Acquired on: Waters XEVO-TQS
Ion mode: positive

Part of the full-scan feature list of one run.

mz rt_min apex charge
149.996 8.70 2.6e7 -
118.177 8.70 2.3e7 -
150.381 8.70 1.8e7 -
117.793 8.70 1.7e7 -
149.676 8.70 1.4e7 -
118.433 8.70 9.2e6 -
564.434 8.70 7.3e6 -
579.412 8.70 7.2e6 -
540.558 8.70 7.1e6 -
584.661 8.70 6.0e6 -
490.885 8.70 5.8e6 -
579.092 8.75 7.7e6 -
584.597 8.75 7.1e6 -
535.309 8.75 6.6e6 -
496.134 8.75 5.7e6 -
150.060 8.81 2.5e7 -
149.932 8.81 2.3e7 -
149.740 8.81 2.0e7 -
533.581 8.81 8.1e6 -
535.181 8.81 7.6e6 -
579.348 8.81 6.7e6 -
755.179 8.81 6.1e6 -
358.185 8.81 5.9e6 -
150.125 8.86 2.5e7 -
150.253 8.86 2.4e7 -
149.804 8.86 2.2e7 -
117.729 8.86 1.7e7 -
149.612 8.86 9.0e6 -
534.733 8.86 8.4e6 -
628.251 8.86 8.3e6 -
562.001 8.86 6.9e6 -
667.040 8.86 6.9e6 -
519.882 8.86 6.6e6 -
711.462 8.86 5.6e6 -
496.262 8.91 8.0e6 -
628.443 8.91 7.5e6 -
520.075 8.91 7.4e6 -
520.331 8.91 5.9e6 -
518.090 8.96 7.1e6 -
667.168 8.96 7.1e6 -
711.398 8.96 6.5e6 -
608.280 9.02 7.1e6 -
711.334 9.02 6.9e6 -
842.035 9.02 6.8e6 -
711.206 9.07 6.1e6 -
518.154 9.17 7.0e6 -
240.010 9.23 8.3e6 -
362.666 9.28 8.1e6 -
684.066 9.33 2.8e7 -
684.002 9.33 2.7e7 -
683.682 9.33 2.5e7 -
683.938 9.33 2.5e7 -
683.810 9.33 2.5e7 -
683.874 9.33 2.4e7 -
684.322 9.33 2.4e7 -
683.746 9.33 2.3e7 -
684.130 9.33 2.3e7 -
683.618 9.33 2.3e7 -
684.258 9.33 2.2e7 -
684.514 9.33 2.2e7 -
684.195 9.33 2.1e7 -
684.387 9.33 2.1e7 -
683.554 9.33 2.0e7 -
683.490 9.33 2.0e7 -
684.963 9.33 1.9e7 -
684.450 9.33 1.9e7 -
685.091 9.33 1.8e7 -
684.835 9.33 1.8e7 -
684.899 9.33 1.7e7 -
685.731 9.33 1.7e7 -
684.643 9.33 1.7e7 -
685.219 9.33 1.7e7 -
684.579 9.33 1.7e7 -
684.706 9.33 1.7e7 -
685.027 9.33 1.6e7 -
685.155 9.33 1.6e7 -
685.923 9.33 1.6e7 -
685.667 9.33 1.5e7 -
685.987 9.33 1.5e7 -
684.771 9.33 1.5e7 -
686.051 9.33 1.5e7 -
685.347 9.33 1.4e7 -
685.539 9.33 1.4e7 -
685.411 9.33 1.4e7 -
685.603 9.33 1.4e7 -
686.179 9.33 1.4e7 -
685.283 9.33 1.4e7 -
685.795 9.33 1.4e7 -
686.115 9.33 1.4e7 -
685.475 9.33 1.4e7 -
683.426 9.33 1.3e7 -
685.859 9.33 1.3e7 -
686.243 9.33 1.2e7 -
686.371 9.33 9.7e6 -
459.903 9.33 9.0e6 -
757.931 9.44 3.2e7 -
757.739 9.44 3.0e7 -
757.867 9.44 2.9e7 -
757.995 9.44 2.9e7 -
758.059 9.44 2.9e7 -
757.803 9.44 2.8e7 -
758.123 9.44 2.8e7 -
757.611 9.44 2.7e7 -
758.251 9.44 2.7e7 -
757.675 9.44 2.6e7 -
758.699 9.44 2.5e7 -
758.187 9.44 2.5e7 -
758.571 9.44 2.5e7 -
758.891 9.44 2.5e7 -
758.379 9.44 2.5e7 -
757.547 9.44 2.4e7 -
758.763 9.44 2.4e7 -
759.019 9.44 2.4e7 -
758.443 9.44 2.4e7 -
758.507 9.44 2.3e7 -
758.955 9.44 2.3e7 -
759.083 9.44 2.3e7 -
758.315 9.44 2.2e7 -
758.635 9.44 2.2e7 -
759.787 9.44 2.2e7 -
758.827 9.44 2.2e7 -
759.339 9.44 2.1e7 -
759.851 9.44 2.0e7 -
757.483 9.44 2.0e7 -
759.915 9.44 1.9e7 -
759.147 9.44 1.9e7 -
759.531 9.44 1.9e7 -
759.979 9.44 1.9e7 -
760.171 9.44 1.9e7 -
759.403 9.44 1.9e7 -
759.723 9.44 1.8e7 -
759.659 9.44 1.8e7 -
759.467 9.44 1.8e7 -
759.275 9.44 1.8e7 -
760.043 9.44 1.8e7 -
759.211 9.44 1.8e7 -
759.595 9.44 1.8e7 -
760.107 9.44 1.8e7 -
757.419 9.44 1.8e7 -
760.299 9.44 1.7e7 -
760.235 9.44 1.4e7 -
760.427 9.44 1.3e7 -
760.491 9.44 1.3e7 -
760.363 9.44 1.2e7 -
757.355 9.44 1.2e7 -
798.447 9.44 1.2e7 -
760.619 9.44 1.1e7 -
760.811 9.44 1.1e7 -
831.858 9.54 1.2e7 -
832.626 9.54 1.1e7 -
831.922 9.60 1.5e7 -
832.114 9.60 1.3e7 -
542.542 9.60 1.2e7 -
542.478 9.60 1.2e7 -
542.286 9.60 1.2e7 -
542.414 9.60 1.1e7 -
831.730 9.60 1.1e7 -
831.794 9.60 1.0e7 -
832.754 9.60 1.0e7 -
542.094 9.60 1.0e7 -
832.498 9.60 9.8e6 -
831.602 9.60 9.4e6 -
542.606 9.60 9.3e6 -
542.670 9.60 8.6e6 -
833.522 9.60 8.4e6 -
542.222 9.65 1.3e7 -
542.350 9.65 1.1e7 -
542.030 9.65 9.7e6 -
570.387 9.70 2.5e7 -
570.323 9.70 2.2e7 -
570.067 9.70 2.0e7 -
570.707 9.70 1.9e7 -
570.771 9.70 1.8e7 -
570.835 9.70 1.4e7 -
569.939 9.70 1.3e7 -
571.475 9.70 1.2e7 -
571.347 9.70 1.2e7 -
571.219 9.70 1.1e7 -
571.283 9.70 1.1e7 -
571.091 9.70 1.1e7 -
571.411 9.70 1.1e7 -
571.155 9.70 1.1e7 -
571.603 9.70 1.0e7 -
569.875 9.70 1.0e7 -
570.259 9.75 2.3e7 -
570.579 9.75 2.3e7 -
570.515 9.75 2.2e7 -
570.131 9.75 2.1e7 -
570.195 9.75 2.1e7 -
570.643 9.75 1.9e7 -
570.003 9.75 1.8e7 -
570.899 9.75 1.4e7 -
571.539 9.75 1.2e7 -
571.027 9.75 1.2e7 -
570.963 9.75 1.0e7 -
752.362 9.86 1.1e7 -
326.113 9.86 8.4e6 -
578.772 9.91 8.8e6 -
540.110 9.91 8.6e6 -
711.270 9.97 1.1e7 -
754.602 9.97 1.0e7 -
754.474 10.02 1.3e7 -
606.232 10.02 1.0e7 -
610.009 10.02 1.0e7 -
610.137 10.02 9.1e6 -
540.494 10.07 1.0e7 -
387.952 10.07 8.9e6 -
754.730 10.07 8.7e6 -
578.708 10.07 8.5e6 -
794.543 10.18 1.4e7 -
794.607 10.18 1.4e7 -
794.478 10.18 1.2e7 -
752.426 10.18 1.0e7 -
820.337 10.23 1.7e7 -
820.209 10.23 1.4e7 -
820.465 10.23 1.4e7 -
820.593 10.23 1.4e7 -
794.094 10.23 1.3e7 -
820.273 10.23 1.3e7 -
820.657 10.23 1.3e7 -
820.081 10.23 1.2e7 -
820.145 10.23 1.2e7 -
820.017 10.23 1.2e7 -
794.222 10.23 1.1e7 -
584.149 10.23 1.1e7 -
622.682 10.23 1.1e7 -
606.488 10.23 8.7e6 -
806.320 10.23 8.6e6 -
820.401 10.28 1.4e7 -
808.560 10.28 1.3e7 -
794.414 10.28 1.3e7 -
820.529 10.28 1.3e7 -
794.286 10.28 1.3e7 -
808.432 10.28 1.3e7 -
822.193 10.28 1.3e7 -
820.721 10.28 1.2e7 -
808.688 10.28 1.2e7 -
808.496 10.28 1.2e7 -
794.735 10.28 1.1e7 -
666.656 10.28 1.0e7 -
460.159 10.28 8.9e6 -
794.159 10.33 1.6e7 -
808.176 10.33 1.3e7 -
794.351 10.33 1.2e7 -
808.240 10.33 1.2e7 -
808.112 10.33 1.2e7 -
808.368 10.33 1.2e7 -
609.881 10.33 1.1e7 -
797.743 10.33 1.1e7 -
798.639 10.33 1.0e7 -
797.679 10.33 9.8e6 -
610.201 10.33 9.5e6 -
808.304 10.39 1.2e7 -
808.048 10.39 1.1e7 -
808.752 10.39 1.1e7 -
533.645 10.39 1.1e7 -
562.193 10.39 1.0e7 -
474.498 10.39 1.0e7 -
821.937 10.39 9.3e6 -
808.624 10.44 1.2e7 -
518.474 10.44 1.1e7 -
754.538 10.44 1.1e7 -
474.434 10.44 1.1e7 -
610.073 10.44 1.1e7 -
807.984 10.44 1.1e7 -
798.575 10.44 1.0e7 -
822.321 10.49 1.2e7 -
797.935 10.49 1.2e7 -
822.641 10.49 1.2e7 -
822.065 10.49 1.2e7 -
711.206 10.49 1.2e7 -
609.817 10.49 1.1e7 -
474.050 10.49 1.1e7 -
609.945 10.49 9.3e6 -
822.385 10.55 1.2e7 -
822.513 10.55 1.2e7 -
822.833 10.55 1.2e7 -
606.360 10.55 1.1e7 -
822.897 10.55 1.1e7 -
709.477 10.55 1.1e7 -
796.591 10.55 9.8e6 -
822.449 10.60 1.3e7 -
822.129 10.60 1.3e7 -
822.257 10.60 1.3e7 -
822.769 10.60 1.2e7 -
822.705 10.60 1.1e7 -
822.001 10.60 1.1e7 -
609.753 10.60 1.0e7 -
822.577 10.65 1.2e7 -
797.871 10.65 1.2e7 -
606.552 10.65 9.2e6 -
796.207 10.65 9.0e6 -
334.820 10.65 8.6e6 -
797.999 10.70 1.2e7 -
606.168 10.70 1.1e7 -
609.689 10.70 9.2e6 -
583.957 10.76 1.0e7 -
488.005 10.76 9.7e6 -
753.706 10.76 8.2e6 -
797.807 10.81 1.1e7 -
562.449 10.81 1.1e7 -
628.507 10.81 9.4e6 -
518.026 10.91 9.3e6 -
622.746 10.91 8.5e6 -
496.262 10.97 9.7e6 -
606.616 10.97 9.1e6 -
446.525 11.02 1.1e7 -
610.009 11.02 1.0e7 -
578.708 11.02 9.0e6 -
584.853 11.02 8.5e6 -
628.251 11.07 9.6e6 -
562.513 11.13 1.2e7 -
606.296 11.13 1.1e7 -
445.757 11.13 1.0e7 -
540.686 11.18 8.8e6 -
628.443 11.18 8.2e6 -
474.562 11.23 1.1e7 -
666.720 11.23 8.3e6 -
606.040 11.28 9.4e6 -
518.474 11.28 9.2e6 -
628.571 11.28 8.4e6 -
430.329 11.28 7.7e6 -
473.986 11.28 7.7e6 -
606.488 11.34 8.9e6 -
518.090 11.34 8.1e6 -
488.197 11.34 7.8e6 -
539.790 11.34 7.6e6 -
584.021 11.39 1.0e7 -
540.046 11.44 9.2e6 -
628.315 11.44 8.9e6 -
430.265 11.44 8.8e6 -
628.507 11.44 7.9e6 -
628.187 11.49 8.7e6 -
460.608 11.49 7.5e6 -
752.426 11.55 1.0e7 -
528.140 11.55 8.8e6 -
570.131 11.60 1.0e7 -
490.629 11.60 8.9e6 -
540.686 11.60 7.8e6 -
518.154 11.65 1.1e7 -
474.498 11.65 9.7e6 -
518.026 11.65 9.5e6 -
528.460 11.71 9.2e6 -
528.396 11.76 8.9e6 -
562.578 11.81 7.6e6 -
753.706 11.86 7.7e6 -
496.518 11.92 9.4e6 -
540.622 11.97 9.9e6 -
326.626 11.97 8.5e6 -
528.076 11.97 8.2e6 -
583.893 11.97 8.0e6 -
584.789 12.02 8.6e6 -
460.543 12.02 8.2e6 -
516.746 12.02 7.9e6 -
518.090 12.02 7.7e6 -
711.334 12.07 9.0e6 -
570.195 12.07 8.7e6 -
445.757 12.13 9.3e6 -
539.854 12.13 7.6e6 -
180.663 12.18 1.4e7 -
180.599 12.18 1.2e7 -
584.853 12.18 9.4e6 -
687.139 12.18 8.2e6 -
496.582 12.18 8.1e6 -
599.063 12.18 7.4e6 -
606.232 12.29 1.0e7 -
628.251 12.29 9.1e6 -
473.858 12.29 9.0e6 -
140.329 12.34 1.4e7 -
628.699 12.34 1.0e7 -
325.921 12.34 1.0e7 -
488.069 12.34 8.2e6 -
181.239 12.39 1.5e7 -
181.303 12.39 1.2e7 -
797.935 12.39 9.5e6 -
562.129 12.44 1.1e7 -
240.586 12.44 8.1e6 -
518.154 12.50 9.2e6 -
666.656 12.50 8.4e6 -
584.981 12.50 7.8e6 -
139.561 12.55 1.6e7 -
798.191 12.55 9.5e6 -
518.026 12.60 9.6e6 -
473.986 12.60 8.9e6 -
430.201 12.65 8.5e6 -
430.329 12.71 8.7e6 -
709.477 12.71 8.3e6 -
628.571 12.76 8.8e6 -
540.686 12.81 1.1e7 -
798.319 12.81 9.6e6 -
570.067 12.81 8.3e6 -
754.538 12.87 9.0e6 -
528.652 12.87 8.8e6 -
401.715 12.87 7.5e6 -
622.682 12.92 1.0e7 -
528.460 12.92 1.0e7 -
622.746 12.92 8.2e6 -
496.326 12.97 9.9e6 -
496.454 12.97 9.7e6 -
528.716 13.02 1.0e7 -
